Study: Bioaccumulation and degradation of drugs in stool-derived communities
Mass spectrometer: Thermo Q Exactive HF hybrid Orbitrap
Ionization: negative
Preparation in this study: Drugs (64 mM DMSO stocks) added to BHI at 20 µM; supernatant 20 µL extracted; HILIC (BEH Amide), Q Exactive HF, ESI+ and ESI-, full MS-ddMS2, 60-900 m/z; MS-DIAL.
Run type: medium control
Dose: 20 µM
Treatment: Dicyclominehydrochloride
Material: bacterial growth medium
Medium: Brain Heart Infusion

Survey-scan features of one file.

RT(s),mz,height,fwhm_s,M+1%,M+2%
169,191.029,9.7e5,5,-,-
169,290.136,9.1e5,2,-,-
169,72.008,6.9e5,2,-,-
169,429.199,5.9e5,2,-,-
169,238.987,5.2e5,3,-,-
169,295.094,3.8e5,2,-,-
169,445.194,3.2e5,2,-,-
169,180.077,3.0e5,2,-,-
169,474.221,2.3e5,7,-,-
169,185.006,2.0e5,5,-,-
169,272.125,1.7e5,2,-,-
169,191.009,1.1e6,6,-,-
169,191.011,9.7e5,6,-,-
169,183.970,9.1e5,2,-,-
169,389.168,7.1e5,3,-,-
169,246.109,6.8e5,3,-,-
169,195.992,6.1e5,2,-,-
169,297.086,6.0e5,2,-,-
169,546.736,6.0e5,2,-,-
169,88.987,5.5e5,4,-,-
169,586.285,5.4e5,2,-,-
169,604.248,5.0e5,2,-,-
169,191.033,4.5e5,7,-,-
169,502.216,4.4e5,2,-,-
169,325.054,3.8e5,2,-,-
169,182.997,3.7e5,3,-,-
169,419.131,3.3e5,3,-,-
169,399.054,3.2e5,3,-,-
169,404.187,2.8e5,5,-,-
169,365.157,2.6e5,4,-,-
169,573.253,2.5e5,2,-,-
169,261.073,2.4e5,4,-,-
169,405.072,2.3e5,2,-,-
169,658.306,2.2e5,2,-,-
169,529.263,2.2e5,2,-,-
169,368.194,2.0e5,3,-,-
169,247.039,1.9e5,2,-,-
169,300.120,1.6e5,2,-,-
169,71.013,1.6e5,3,-,-
169,261.109,1.5e5,5,-,-
169,138.984,1.2e6,2,-,-
169,147.042,1.2e6,2,-,-
169,220.082,1.0e6,2,-,-
169,374.169,6.8e5,2,-,-
169,315.081,6.7e5,2,-,-
169,293.099,6.6e5,2,-,-
169,146.542,6.3e5,2,-,-
169,383.115,5.8e5,2,-,-
169,145.551,5.6e5,2,-,-
169,629.309,5.6e5,2,-,-
169,393.995,5.0e5,2,-,-
169,345.050,4.7e5,2,-,-
169,279.018,4.4e5,2,-,-
169,95.024,4.1e5,2,-,-
169,132.042,3.6e5,2,-,-
169,260.039,3.1e5,2,-,-
169,335.146,2.6e5,2,-,-
169,446.169,2.2e5,2,-,-
169,382.174,2.0e5,2,-,-
170,239.077,1.5e6,2,17,-
170,280.104,1.4e6,3,14,-
170,417.163,9.7e5,2,-,-
170,193.035,6.2e5,6,-,-
170,345.142,6.0e5,2,-,-
170,201.981,6.0e5,2,-,-
170,258.109,5.7e5,3,-,-
170,191.064,5.5e5,3,-,-
170,253.014,5.1e5,2,-,-
170,85.028,4.8e5,5,-,-
170,443.081,4.1e5,2,-,-
170,676.307,3.9e5,2,-,-
170,205.976,3.0e5,2,-,-
170,94.994,2.5e5,4,-,-
170,416.179,1.9e5,4,-,-
170,387.237,1.8e5,3,-,-
170,174.088,1.4e6,2,-,-
170,456.210,6.8e5,3,-,-
170,343.210,6.8e5,2,-,-
170,602.196,4.2e5,2,-,-
170,337.126,3.3e5,3,-,-
170,289.068,2.8e5,3,-,-
170,173.093,2.4e5,2,-,-
170,401.216,1.9e5,3,-,-
170,299.136,1.8e5,4,-,-
170,430.158,1.7e5,2,-,-
171,393.153,8.8e5,3,-,-
171,202.083,6.6e5,2,-,-
171,308.099,6.4e5,2,-,-
171,276.120,6.3e5,4,-,-
171,324.168,3.7e5,3,-,-
171,98.024,2.4e5,6,-,-
171,343.235,2.2e5,3,-,-
171,523.325,1.1e6,3,26,-
171,171.006,7.9e5,2,-,-
171,293.049,5.4e5,2,-,-
171,313.152,2.4e5,2,-,-
171,215.033,2.4e5,2,-,-
171,201.135,2.1e5,2,-,-
171,142.050,1.5e5,55,-,-
171,415.184,1.5e5,5,-,-
171,210.991,1.3e6,2,-,-
171,559.199,5.5e5,2,-,-
171,511.098,5.5e5,2,-,-
171,701.274,4.9e5,2,-,-
171,385.173,3.6e5,2,-,-
171,235.076,3.5e5,2,-,-
172,545.184,1.2e6,2,24,-
172,547.227,9.2e5,2,48,-
172,315.204,9.1e5,3,21,-
172,346.056,6.6e5,2,-,-
172,415.231,4.3e5,4,21,-
172,329.220,4.1e5,5,-,-
172,473.163,3.7e5,2,-,-
172,96.780,3.7e5,2,-,-
172,537.168,3.1e5,3,-,-
172,513.123,3.0e5,2,-,-
172,600.299,2.7e5,2,-,-
172,122.072,2.4e5,2,-,-
172,601.211,2.4e5,2,-,-
172,504.232,2.4e5,3,-,-
172,533.136,1.9e5,2,-,-
172,254.034,1.5e5,2,-,-
172,341.109,1.3e6,3,13,-
172,589.210,1.2e6,2,21,-
172,431.104,1.1e6,3,21,-
172,558.216,9.4e5,2,-,-
172,377.086,9.3e5,2,16,32
172,729.232,7.4e5,2,-,-
172,228.064,7.2e5,3,-,-
172,354.178,6.9e5,3,-,-
172,722.302,5.6e5,2,45,-
172,598.285,4.9e5,2,-,-
172,459.045,4.9e5,2,-,-
172,250.093,4.8e5,5,-,-
172,373.192,3.9e5,2,-,-
172,167.997,3.2e5,2,-,-
172,311.038,2.1e5,2,-,-
172,358.174,2.0e5,2,-,-
172,320.146,1.9e5,2,-,-
172,745.301,1.8e5,2,-,-
172,532.190,1.8e5,3,-,-
172,557.258,1.8e5,2,-,-
172,168.042,1.7e5,3,-,-
172,166.062,1.7e5,2,-,-
172,304.145,1.7e5,2,-,-
172,101.933,1.3e5,3,-,-
173,403.184,1.5e6,2,-,-
173,433.194,8.6e5,2,-,-
173,518.173,5.1e5,2,-,-
173,419.179,4.2e5,3,-,-
173,401.168,3.5e5,3,-,-
173,414.199,3.2e5,3,-,-
173,173.926,3.2e5,3,-,-
173,276.139,3.1e5,3,-,-
173,587.269,2.8e5,3,-,-
173,416.252,2.3e5,4,-,-
173,396.189,2.2e5,2,-,-
173,373.221,2.1e5,3,-,-
173,412.257,1.7e5,2,-,-
173,422.179,1.6e5,2,-,-
173,323.029,7.6e5,2,-,-
173,304.115,6.7e5,2,-,-
173,178.072,4.6e5,2,-,-
173,544.226,4.6e5,2,-,-
173,329.147,4.4e5,2,-,-
173,460.205,4.2e5,5,28,-
173,343.162,3.1e5,2,-,-
173,447.174,2.3e5,5,-,-
173,85.028,2.2e5,2,-,-
173,348.141,2.0e5,2,-,-
173,395.131,2.0e5,2,-,-
173,487.217,1.9e5,3,-,-
174,191.070,1.0e6,3,-,-
174,473.091,5.8e5,2,-,-
174,253.131,5.7e5,2,-,-
174,206.067,3.5e5,2,-,-
174,405.071,2.9e5,2,-,-
174,547.289,1.9e5,2,-,-
174,375.152,1.5e5,3,-,-
174,115.003,1.1e6,2,-,-
174,161.056,9.5e5,3,-,-
174,246.110,6.3e5,2,-,-
174,114.019,6.3e5,2,-,-
174,677.338,4.0e5,2,-,-
174,133.027,3.7e5,2,-,-
174,166.965,2.9e5,3,-,-
174,236.023,2.9e5,2,-,-
174,198.991,2.5e5,2,-,-
174,279.018,2.3e5,2,-,-
174,329.195,2.0e5,2,-,-
174,336.168,1.9e5,2,-,-
174,362.022,1.6e5,2,-,-
174,400.232,1.6e5,5,-,-
174,308.162,6.4e5,2,-,-
174,189.051,5.5e5,5,-,-
174,257.126,5.1e5,4,-,-
174,415.124,4.7e5,2,-,-
174,373.066,4.1e5,2,-,-
174,185.056,3.7e5,3,-,-
174,371.157,3.5e5,2,-,-
